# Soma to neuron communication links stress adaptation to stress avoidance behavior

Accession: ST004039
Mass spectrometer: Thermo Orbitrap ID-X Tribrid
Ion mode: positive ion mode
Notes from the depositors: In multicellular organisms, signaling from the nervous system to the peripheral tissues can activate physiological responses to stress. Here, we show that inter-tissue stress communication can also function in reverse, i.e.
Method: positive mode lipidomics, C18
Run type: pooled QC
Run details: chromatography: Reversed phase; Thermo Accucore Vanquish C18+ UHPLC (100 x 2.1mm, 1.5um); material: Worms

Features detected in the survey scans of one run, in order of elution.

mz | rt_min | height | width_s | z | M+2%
287.1752 | 1.00 | 7.9e5 | 9 | - | -
621.3717 | 1.00 | 6.0e5 | 9 | 1 | -
368.3521 | 1.00 | 5.6e5 | 8 | - | -
467.2499 | 1.00 | 5.0e5 | 9 | - | -
440.2113 | 1.00 | 4.6e5 | 6 | - | -
293.2109 | 1.00 | 3.6e5 | 26 | - | -
279.0931 | 1.00 | 3.5e5 | 6 | - | -
251.1640 | 1.00 | 3.4e5 | 27 | - | -
257.2109 | 1.00 | 3.1e5 | 14 | - | -
462.2420 | 1.00 | 2.7e5 | 8 | - | -
428.2271 | 1.00 | 2.6e5 | 6 | - | -
298.2375 | 1.00 | 2.5e5 | 20 | - | -
503.3110 | 1.03 | 1.5e6 | 17 | 1 | -
269.2110 | 1.03 | 5.7e5 | 28 | - | -
419.3011 | 1.03 | 5.4e5 | 6 | - | -
701.3794 | 1.03 | 5.0e5 | 11 | 1 | -
262.2011 | 1.03 | 5.0e5 | 9 | - | -
352.2328 | 1.03 | 4.6e5 | 8 | - | -
281.2110 | 1.03 | 4.6e5 | 40 | - | -
330.2637 | 1.03 | 4.2e5 | 9 | - | -
339.2527 | 1.03 | 4.0e5 | 17 | - | -
297.2059 | 1.03 | 3.7e5 | 41 | - | -
344.2428 | 1.03 | 3.4e5 | 23 | - | -
449.3480 | 1.03 | 3.2e5 | 9 | - | -
271.1539 | 1.03 | 2.3e5 | 20 | - | -
351.2526 | 1.03 | 2.3e5 | 20 | - | -
264.1592 | 1.03 | 2.2e5 | 6 | - | -
263.2004 | 1.03 | 2.1e5 | 8 | - | -
335.2579 | 1.03 | 2.1e5 | 6 | - | -
364.1963 | 1.03 | 1.6e5 | 14 | - | -
419.7744 | 1.05 | 1.3e6 | 9 | - | -
838.5417 | 1.05 | 1.0e6 | 11 | 1 | -
434.3118 | 1.05 | 6.3e5 | 8 | - | -
328.2844 | 1.05 | 4.0e5 | 9 | - | -
698.3894 | 1.05 | 3.7e5 | 15 | - | -
317.1357 | 1.05 | 3.4e5 | 9 | - | -
435.3330 | 1.05 | 3.3e5 | 11 | - | -
295.1538 | 1.05 | 2.9e5 | 11 | - | -
572.3578 | 1.05 | 2.7e5 | 9 | - | -
340.2115 | 1.05 | 2.5e5 | 9 | - | -
285.2058 | 1.05 | 2.5e5 | 32 | - | -
311.1848 | 1.05 | 2.3e5 | 17 | - | -
366.2483 | 1.05 | 2.2e5 | 9 | - | -
502.2435 | 1.05 | 2.0e5 | 6 | - | -
319.1473 | 1.05 | 1.9e5 | 9 | - | -
277.1432 | 1.08 | 1.6e6 | 12 | 1 | -
477.3795 | 1.08 | 1.5e6 | 9 | 1 | -
446.2533 | 1.08 | 1.3e6 | 18 | 1 | -
504.3476 | 1.08 | 1.0e6 | 12 | 2 | -
398.2409 | 1.08 | 8.0e5 | 9 | - | -
452.2254 | 1.08 | 5.5e5 | 11 | - | -
501.2955 | 1.08 | 4.6e5 | 18 | - | -
699.4068 | 1.08 | 3.4e5 | 11 | - | -
533.1475 | 1.08 | 3.3e5 | 17 | - | -
353.2319 | 1.08 | 2.5e5 | 11 | - | -
1007.6890 | 1.08 | 2.2e5 | 9 | - | -
327.1799 | 1.08 | 2.2e5 | 14 | - | -
341.2321 | 1.08 | 1.9e5 | 20 | - | -
267.2315 | 1.08 | 1.8e5 | 9 | - | -
812.4452 | 1.10 | 6.0e5 | 8 | - | -
485.2377 | 1.10 | 3.4e5 | 6 | - | -
703.3947 | 1.10 | 3.1e5 | 9 | - | -
460.2860 | 1.10 | 2.7e5 | 11 | - | -
530.2958 | 1.10 | 2.1e5 | 12 | - | -
512.2844 | 1.10 | 1.7e5 | 18 | - | -
502.2644 | 1.13 | 7.8e5 | 8 | - | -
340.2481 | 1.13 | 6.7e5 | 5 | - | -
520.2750 | 1.13 | 4.2e5 | 8 | - | -
515.3194 | 1.13 | 3.1e5 | 11 | - | -
415.1714 | 1.13 | 3.0e5 | 15 | - | -
356.2431 | 1.13 | 2.5e5 | 23 | - | -
532.1552 | 1.13 | 2.2e5 | 15 | - | -
453.2092 | 1.15 | 5.4e5 | 12 | - | -
297.1330 | 1.15 | 5.3e5 | 12 | - | -
460.2900 | 1.15 | 4.2e5 | 21 | - | -
463.8009 | 1.15 | 4.2e5 | 15 | - | -
358.2223 | 1.15 | 3.4e5 | 56 | - | -
513.1794 | 1.15 | 3.0e5 | 15 | - | -
431.2058 | 1.15 | 2.8e5 | 17 | - | -
457.2949 | 1.15 | 2.6e5 | 12 | - | -
314.2687 | 1.15 | 2.0e5 | 38 | - | -
301.1645 | 1.15 | 1.9e5 | 295 | - | -
369.2267 | 1.15 | 1.7e5 | 137 | - | -
415.2348 | 1.18 | 1.1e6 | 14 | - | -
432.2220 | 1.18 | 1.1e6 | 14 | - | -
279.1225 | 1.18 | 5.5e5 | 12 | - | -
414.9840 | 1.18 | 5.0e5 | 9 | - | -
415.2399 | 1.18 | 4.9e5 | 14 | - | -
458.2749 | 1.18 | 3.7e5 | 9 | - | -
548.3737 | 1.18 | 3.1e5 | 17 | - | -
290.2112 | 1.18 | 3.1e5 | 18 | - | -
476.2636 | 1.18 | 3.0e5 | 14 | - | -
486.2851 | 1.18 | 2.7e5 | 15 | - | -
263.1276 | 1.18 | 2.3e5 | 17 | - | -
383.2422 | 1.18 | 1.6e5 | 47 | - | -
507.2809 | 1.21 | 1.2e6 | 8 | 1 | -
250.1184 | 1.21 | 1.2e6 | 11 | 1 | -
467.3477 | 1.21 | 9.4e5 | 14 | - | -
545.3219 | 1.21 | 9.1e5 | 18 | 1 | -
531.1521 | 1.21 | 8.5e5 | 17 | - | -
446.2378 | 1.21 | 4.9e5 | 14 | - | -
533.3301 | 1.21 | 4.6e5 | 15 | - | -
530.3435 | 1.21 | 4.5e5 | 9 | - | -
435.1982 | 1.21 | 3.6e5 | 15 | - | -
264.1956 | 1.21 | 3.0e5 | 26 | - | -
289.1908 | 1.21 | 2.7e5 | 12 | - | -
823.3782 | 1.21 | 2.4e5 | 11 | - | -
277.1068 | 1.23 | 9.0e5 | 14 | - | -
268.2270 | 1.23 | 6.2e5 | 9 | - | -
472.2687 | 1.23 | 5.2e5 | 14 | - | -
415.2450 | 1.23 | 3.7e5 | 14 | - | -
415.4406 | 1.23 | 3.5e5 | 12 | - | -
598.8838 | 1.23 | 3.1e5 | 17 | - | -
367.2842 | 1.23 | 2.1e5 | 27 | - | -
314.3051 | 1.26 | 1.7e6 | 6 | - | -
757.4476 | 1.26 | 4.7e5 | 9 | 1 | -
502.2792 | 1.26 | 3.5e5 | 29 | - | -
448.2334 | 1.26 | 2.6e5 | 15 | - | -
334.2375 | 1.28 | 7.7e5 | 6 | - | -
283.1902 | 1.28 | 6.6e5 | 12 | - | -
279.2317 | 1.28 | 3.1e5 | 38 | - | -
293.2473 | 1.28 | 3.0e5 | 26 | - | -
412.3419 | 1.28 | 2.7e5 | 12 | - | -
328.2116 | 1.28 | 2.4e5 | 17 | - | -
912.5789 | 1.28 | 2.4e5 | 6 | - | -
926.5941 | 1.28 | 2.3e5 | 6 | - | -
381.2996 | 1.28 | 1.7e5 | 29 | - | -
283.2266 | 1.31 | 4.8e5 | 29 | - | -
438.2610 | 1.31 | 4.4e5 | 8 | - | -
266.2476 | 1.31 | 3.3e5 | 8 | - | -
598.3821 | 1.31 | 2.7e5 | 17 | - | -
353.2684 | 1.31 | 2.1e5 | 107 | - | -
474.2967 | 1.31 | 2.0e5 | 8 | - | -
402.2848 | 1.31 | 1.9e5 | 49 | - | -
271.1903 | 1.31 | 1.8e5 | 50 | - | -
291.2317 | 1.31 | 1.6e5 | 17 | - | -
277.2161 | 1.31 | 1.5e5 | 55 | - | -
404.2193 | 1.33 | 3.9e5 | 8 | - | -
270.2426 | 1.33 | 3.0e5 | 8 | - | -
409.1748 | 1.33 | 2.9e5 | 6 | - | -
289.2161 | 1.33 | 2.1e5 | 14 | - | -
344.2430 | 1.33 | 1.8e5 | 32 | - | -
445.2464 | 1.33 | 1.7e5 | 6 | - | -
413.1957 | 1.33 | 1.5e5 | 30 | - | -
743.4320 | 1.36 | 6.3e5 | 8 | 1 | -
307.2266 | 1.36 | 5.5e5 | 26 | - | -
513.8088 | 1.36 | 4.0e5 | 23 | - | -
295.2266 | 1.36 | 3.5e5 | 76 | - | -
321.2423 | 1.36 | 3.3e5 | 32 | - | -
504.2801 | 1.36 | 3.0e5 | 14 | - | -
313.2372 | 1.36 | 2.3e5 | 82 | - | -
285.1696 | 1.36 | 2.2e5 | 146 | - | -
1026.6104 | 1.36 | 2.2e5 | 18 | - | -
263.0814 | 1.36 | 2.1e5 | 8 | - | -
372.2743 | 1.36 | 1.9e5 | 49 | - | -
265.1798 | 1.36 | 1.7e5 | 23 | - | -
297.1697 | 1.36 | 1.6e5 | 125 | - | -
370.2950 | 1.38 | 4.3e5 | 11 | - | -
611.3897 | 1.38 | 2.3e5 | 11 | - | -
430.2697 | 1.38 | 2.2e5 | 11 | - | -
409.3311 | 1.38 | 1.8e5 | 32 | - | -
304.2997 | 1.41 | 9.1e5 | 9 | 1 | -
265.2161 | 1.41 | 4.1e5 | 17 | - | -
358.2950 | 1.41 | 2.9e5 | 15 | - | -
546.2695 | 1.41 | 2.3e5 | 11 | - | -
474.2487 | 1.41 | 2.2e5 | 14 | - | -
272.1491 | 1.41 | 2.0e5 | 81 | - | -
628.2959 | 1.41 | 1.8e5 | 15 | - | -
297.2423 | 1.43 | 3.8e5 | 56 | - | -
429.2269 | 1.43 | 3.2e5 | 14 | - | -
490.2434 | 1.43 | 1.8e5 | 9 | - | -
574.3008 | 1.43 | 1.7e5 | 11 | - | -
332.1703 | 1.43 | 1.5e5 | 134 | - | -
368.3158 | 1.46 | 2.7e5 | 15 | - | -
351.2432 | 1.46 | 2.7e5 | 12 | 3 | -
466.2921 | 1.46 | 2.2e5 | 9 | - | -
794.5885 | 1.46 | 1.9e5 | 9 | - | -
528.3088 | 1.46 | 1.5e5 | 8 | - | -
503.3244 | 1.48 | 1.3e6 | 9 | 1 | 32
388.2414 | 1.48 | 1.1e6 | 11 | 1 | -
625.4419 | 1.48 | 9.2e5 | 6 | 1 | -
1051.7149 | 1.48 | 8.6e5 | 11 | 1 | 24
307.2630 | 1.48 | 4.6e5 | 21 | 1 | -
325.2736 | 1.48 | 3.4e5 | 50 | - | -
408.2227 | 1.48 | 2.1e5 | 316 | - | -
335.2580 | 1.48 | 1.8e5 | 46 | - | -
567.3637 | 1.51 | 1.1e6 | 9 | 1 | -
516.3080 | 1.51 | 8.0e5 | 11 | 1 | -
309.2423 | 1.51 | 4.9e5 | 32 | - | -
561.2303 | 1.51 | 3.5e5 | 9 | 1 | -
354.2849 | 1.51 | 3.1e5 | 11 | - | -
564.3377 | 1.51 | 2.4e5 | 17 | - | -
325.2008 | 1.51 | 2.3e5 | 149 | - | -
404.2277 | 1.51 | 2.3e5 | 55 | - | -
359.1786 | 1.51 | 2.1e5 | 17 | - | -
288.2896 | 1.51 | 1.9e5 | 8 | - | -
299.1852 | 1.51 | 1.6e5 | 56 | - | -
626.3540 | 1.51 | 1.5e5 | 11 | - | -
584.3062 | 1.54 | 4.7e5 | 9 | 1 | -
311.2580 | 1.54 | 3.0e5 | 38 | - | -
576.3689 | 1.54 | 2.7e5 | 21 | - | -
452.2769 | 1.54 | 2.0e5 | 8 | - | -
280.2633 | 1.54 | 1.6e5 | 8 | - | -
496.3026 | 1.54 | 1.5e5 | 8 | - | -
506.2571 | 1.56 | 2.0e5 | 15 | - | -
534.2886 | 1.56 | 1.9e5 | 15 | - | -
255.1228 | 1.59 | 2.1e5 | 196 | - | -
613.4060 | 1.59 | 1.9e5 | 8 | - | -
376.1966 | 1.59 | 1.7e5 | 315 | - | -
251.2005 | 1.61 | 8.0e5 | 12 | 1 | -
253.2161 | 1.61 | 2.5e5 | 82 | - | -
361.1966 | 1.61 | 1.6e5 | 9 | - | -
334.1860 | 1.64 | 7.7e5 | 327 | 1 | -
641.4370 | 1.64 | 3.7e5 | 12 | 1 | -
576.8707 | 1.64 | 2.1e5 | 17 | - | -
516.2428 | 1.64 | 1.7e5 | 15 | - | -
395.2062 | 1.66 | 1.1e6 | 11 | 1 | -
362.2173 | 1.66 | 9.6e5 | 318 | - | -
696.3869 | 1.66 | 4.4e5 | 18 | 1 | -
266.1498 | 1.66 | 4.2e5 | 12 | - | -
492.3074 | 1.66 | 2.6e5 | 11 | 1 | -
711.4063 | 1.66 | 2.4e5 | 15 | 1 | -
559.3006 | 1.66 | 2.4e5 | 18 | - | -
540.3168 | 1.66 | 2.1e5 | 6 | - | -
474.3059 | 1.66 | 1.9e5 | 41 | - | -
600.3273 | 1.66 | 1.5e5 | 12 | - | -
489.2092 | 1.69 | 1.4e6 | 9 | 1 | -
554.3320 | 1.69 | 9.5e5 | 9 | 1 | -
467.2273 | 1.69 | 9.0e5 | 9 | 1 | -
452.3216 | 1.69 | 4.7e5 | 14 | 1 | -
525.2803 | 1.69 | 4.6e5 | 9 | 1 | -
510.2694 | 1.69 | 3.4e5 | 8 | - | -
568.3474 | 1.69 | 2.5e5 | 11 | - | -
587.3322 | 1.69 | 2.4e5 | 18 | 1 | -
341.1569 | 1.69 | 1.7e5 | 117 | - | -
505.1833 | 1.69 | 1.7e5 | 8 | - | -
292.2270 | 1.69 | 1.5e5 | 20 | - | -
526.2999 | 1.69 | 1.5e5 | 11 | - | -
434.2382 | 1.71 | 2.3e5 | 119 | - | -
321.2787 | 1.71 | 1.7e5 | 17 | - | -
327.1412 | 1.71 | 1.5e5 | 116 | - | -
263.0848 | 1.71 | 1.5e5 | 9 | - | -
384.3106 | 1.74 | 1.4e6 | 9 | 1 | -
857.4637 | 1.74 | 3.2e5 | 8 | 1 | -
442.2581 | 1.74 | 2.3e5 | 12 | - | -
294.2063 | 1.74 | 2.3e5 | 12 | - | -
257.1383 | 1.74 | 2.2e5 | 315 | - | -
251.1281 | 1.74 | 2.2e5 | 26 | - | -
414.2265 | 1.74 | 1.9e5 | 14 | - | -
426.3213 | 1.74 | 1.7e5 | 35 | - | -
305.2473 | 1.74 | 1.6e5 | 38 | - | -
444.2954 | 1.74 | 1.5e5 | 55 | - | -
446.3262 | 1.76 | 1.5e6 | 11 | 1 | -
388.2415 | 1.76 | 5.6e5 | 11 | 1 | -
298.3467 | 1.76 | 3.8e5 | 11 | - | -
322.1859 | 1.76 | 2.6e5 | 187 | - | -
491.2871 | 1.76 | 1.6e5 | 15 | - | -
255.2317 | 1.76 | 1.6e5 | 21 | - | -
433.1773 | 1.79 | 1.1e6 | 11 | 1 | 33
478.2353 | 1.79 | 1.0e6 | 11 | 1 | 33
256.2270 | 1.79 | 7.7e5 | 11 | 1 | -
267.2317 | 1.79 | 7.5e5 | 17 | 1 | -
450.2040 | 1.79 | 5.7e5 | 8 | - | -
288.2532 | 1.79 | 3.4e5 | 44 | - | -
491.2307 | 1.79 | 2.6e5 | 8 | - | -
384.3470 | 1.79 | 2.5e5 | 24 | - | -
329.1958 | 1.79 | 1.5e5 | 158 | - | -
452.2011 | 1.79 | 1.5e5 | 11 | - | -
472.2902 | 1.81 | 9.7e5 | 12 | 1 | -
323.2579 | 1.81 | 9.4e5 | 21 | 1 | -
367.3205 | 1.81 | 2.4e5 | 17 | - | -
904.5496 | 1.81 | 2.0e5 | 9 | - | -
503.3244 | 1.84 | 1.2e6 | 11 | 1 | 32
564.3058 | 1.84 | 1.1e6 | 12 | 1 | -
480.3081 | 1.84 | 1.0e6 | 11 | 1 | -
336.2016 | 1.84 | 4.3e5 | 324 | - | -
340.2845 | 1.84 | 2.2e5 | 18 | - | -
492.2802 | 1.84 | 2.0e5 | 178 | - | -
478.3009 | 1.84 | 2.0e5 | 50 | - | -
522.2589 | 1.84 | 1.9e5 | 8 | - | -
728.4124 | 1.84 | 1.5e5 | 23 | - | -
372.3107 | 1.86 | 3.9e5 | 11 | - | -
342.3001 | 1.86 | 2.3e5 | 18 | - | -
274.2740 | 1.86 | 2.2e5 | 29 | - | -
640.3607 | 1.89 | 1.0e6 | 23 | 1 | 10
561.3638 | 1.89 | 1.0e6 | 14 | 2 | -
1121.7206 | 1.89 | 3.5e5 | 15 | 1 | -
348.2016 | 1.89 | 3.0e5 | 315 | - | -
440.3580 | 1.89 | 3.0e5 | 17 | - | -
422.3263 | 1.89 | 2.9e5 | 12 | 1 | -
450.2696 | 1.89 | 2.5e5 | 52 | - | -
484.3842 | 1.89 | 2.3e5 | 17 | - | -
528.4103 | 1.89 | 2.1e5 | 14 | - | -
431.2948 | 1.89 | 2.1e5 | 15 | - | -
374.3263 | 1.91 | 2.7e5 | 11 | - | -
355.2842 | 1.91 | 2.0e5 | 67 | - | -
357.2146 | 1.94 | 7.0e5 | 8 | 2 | -
268.2634 | 1.94 | 6.3e5 | 11 | 1 | -
286.2740 | 1.94 | 6.2e5 | 12 | 1 | -
735.4038 | 1.94 | 6.0e5 | 8 | 1 | -
645.9372 | 1.94 | 4.2e5 | 20 | 2 | -
294.2426 | 1.94 | 2.2e5 | 27 | - | -
396.3318 | 1.97 | 2.9e5 | 15 | - | -
313.1434 | 1.97 | 1.8e5 | 11 | - | -
376.2691 | 1.97 | 1.7e5 | 52 | - | -
567.3638 | 1.99 | 8.8e5 | 12 | 1 | -
476.2768 | 1.99 | 5.5e5 | 11 | 1 | -
335.2791 | 1.99 | 2.8e5 | 15 | - | -
540.3060 | 1.99 | 2.4e5 | 12 | - | -
598.3821 | 1.99 | 2.3e5 | 15 | 2 | -
286.1566 | 1.99 | 2.3e5 | 9 | - | -
430.9605 | 1.99 | 2.1e5 | 18 | - | -
352.3057 | 1.99 | 2.0e5 | 17 | - | -
654.3764 | 1.99 | 1.7e5 | 15 | - | -
468.3083 | 2.02 | 1.4e6 | 11 | 1 | -
267.1719 | 2.02 | 1.1e6 | 12 | 1 | -
269.2474 | 2.02 | 4.6e5 | 15 | 1 | -
328.2036 | 2.02 | 2.7e5 | 12 | - | -
452.2489 | 2.02 | 2.4e5 | 160 | - | -
308.2794 | 2.02 | 1.6e5 | 12 | - | -
923.5104 | 2.02 | 1.5e5 | 59 | - | -
291.2529 | 2.04 | 5.4e5 | 12 | 1 | -
506.3235 | 2.04 | 5.3e5 | 11 | 1 | -
616.3604 | 2.04 | 2.5e5 | 24 | 1 | -
528.2720 | 2.04 | 1.9e5 | 9 | 1 | -
334.1779 | 2.07 | 6.5e5 | 11 | 1 | 29
398.3264 | 2.07 | 3.9e5 | 12 | 1 | -
448.3419 | 2.09 | 2.7e5 | 9 | - | -
349.2410 | 2.09 | 1.6e5 | 11 | - | -
395.0998 | 2.12 | 3.7e5 | 15 | 1 | -
385.1832 | 2.12 | 1.9e5 | 119 | - | -
426.2615 | 2.14 | 4.4e5 | 9 | 1 | -
682.3713 | 2.14 | 3.6e5 | 17 | 1 | -
666.3768 | 2.14 | 2.8e5 | 17 | 1 | -
605.3897 | 2.14 | 2.0e5 | 29 | 2 | -
292.2245 | 2.14 | 1.7e5 | 11 | - | -
798.3905 | 2.14 | 1.6e5 | 8 | - | -
452.2770 | 2.17 | 4.1e5 | 9 | - | -
279.1510 | 2.17 | 2.2e5 | 8 | - | -
377.1270 | 2.17 | 2.1e5 | 14 | - | -
317.1148 | 2.19 | 1.4e6 | 12 | 1 | -
399.2504 | 2.19 | 1.0e6 | 12 | 1 | -
579.2927 | 2.19 | 9.3e5 | 11 | 1 | -
332.3311 | 2.19 | 6.1e5 | 12 | 1 | -
386.3263 | 2.19 | 5.5e5 | 9 | 1 | -
270.2790 | 2.19 | 2.3e5 | 11 | - | -
698.4026 | 2.19 | 1.9e5 | 27 | - | -
397.0951 | 2.19 | 1.8e5 | 14 | - | -
258.2426 | 2.22 | 6.5e5 | 11 | 1 | -
668.3926 | 2.22 | 2.3e5 | 43 | - | -
586.4524 | 2.22 | 2.1e5 | 20 | 1 | -
630.4786 | 2.22 | 1.4e5 | 18 | - | -
566.3213 | 2.24 | 2.8e5 | 14 | 1 | -
922.5067 | 2.24 | 2.3e5 | 71 | - | -
314.2688 | 2.24 | 1.7e5 | 11 | - | -
692.3920 | 2.27 | 4.1e5 | 20 | 1 | -
391.3206 | 2.27 | 2.4e5 | 23 | - | -
351.2528 | 2.27 | 2.3e5 | 20 | - | -
812.4210 | 2.27 | 2.1e5 | 6 | - | -
295.2630 | 2.29 | 3.7e5 | 14 | - | -
320.2583 | 2.29 | 2.6e5 | 11 | - | -
542.4262 | 2.29 | 2.5e5 | 21 | 1 | -
351.2893 | 2.29 | 2.4e5 | 65 | - | -
422.2747 | 2.29 | 2.0e5 | 65 | - | -
634.3709 | 2.29 | 1.5e5 | 14 | - | -
440.2770 | 2.32 | 5.9e5 | 8 | - | -
498.3999 | 2.32 | 3.4e5 | 18 | 1 | -
360.2017 | 2.32 | 2.3e5 | 260 | - | -
424.3421 | 2.35 | 8.6e5 | 9 | 1 | -
520.8167 | 2.35 | 1.6e5 | 27 | 2 | -
502.2926 | 2.37 | 1.1e6 | 8 | 1 | -
706.4078 | 2.37 | 7.7e5 | 18 | 1 | 13
300.3260 | 2.37 | 2.8e5 | 12 | - | -
379.2158 | 2.37 | 2.5e5 | 147 | - | -
906.5121 | 2.37 | 1.8e5 | 68 | - | -
682.4077 | 2.40 | 4.8e5 | 24 | 1 | -
410.3475 | 2.40 | 4.6e5 | 18 | 1 | -
454.3737 | 2.40 | 4.6e5 | 23 | 1 | -
642.3768 | 2.40 | 4.3e5 | 27 | 1 | -
504.3062 | 2.40 | 3.4e5 | 11 | 1 | -
513.8089 | 2.45 | 3.9e5 | 9 | 2 | -
349.2948 | 2.45 | 3.6e5 | 17 | 1 | -
337.2736 | 2.45 | 3.6e5 | 17 | - | -
366.3213 | 2.45 | 3.0e5 | 17 | - | -
674.4023 | 2.45 | 2.7e5 | 14 | - | -
1026.6108 | 2.45 | 2.3e5 | 8 | - | -
272.2947 | 2.47 | 5.9e5 | 11 | 1 | -
392.2278 | 2.47 | 4.6e5 | 338 | - | -
500.2750 | 2.47 | 3.0e5 | 9 | - | -
476.3116 | 2.47 | 1.8e5 | 9 | - | -
581.3796 | 2.47 | 1.5e5 | 9 | - | -
296.2583 | 2.50 | 8.1e5 | 12 | 1 | -
305.2686 | 2.50 | 7.2e5 | 14 | 1 | -
542.3216 | 2.50 | 7.1e5 | 11 | 1 | -
327.2505 | 2.50 | 2.1e5 | 15 | - | -
311.1854 | 2.50 | 1.7e5 | 309 | - | -
440.2771 | 2.52 | 1.0e6 | 8 | - | -
322.2951 | 2.52 | 2.2e5 | 15 | - | -
520.3127 | 2.52 | 1.7e5 | 41 | - | -
258.2215 | 2.55 | 2.8e5 | 11 | - | -
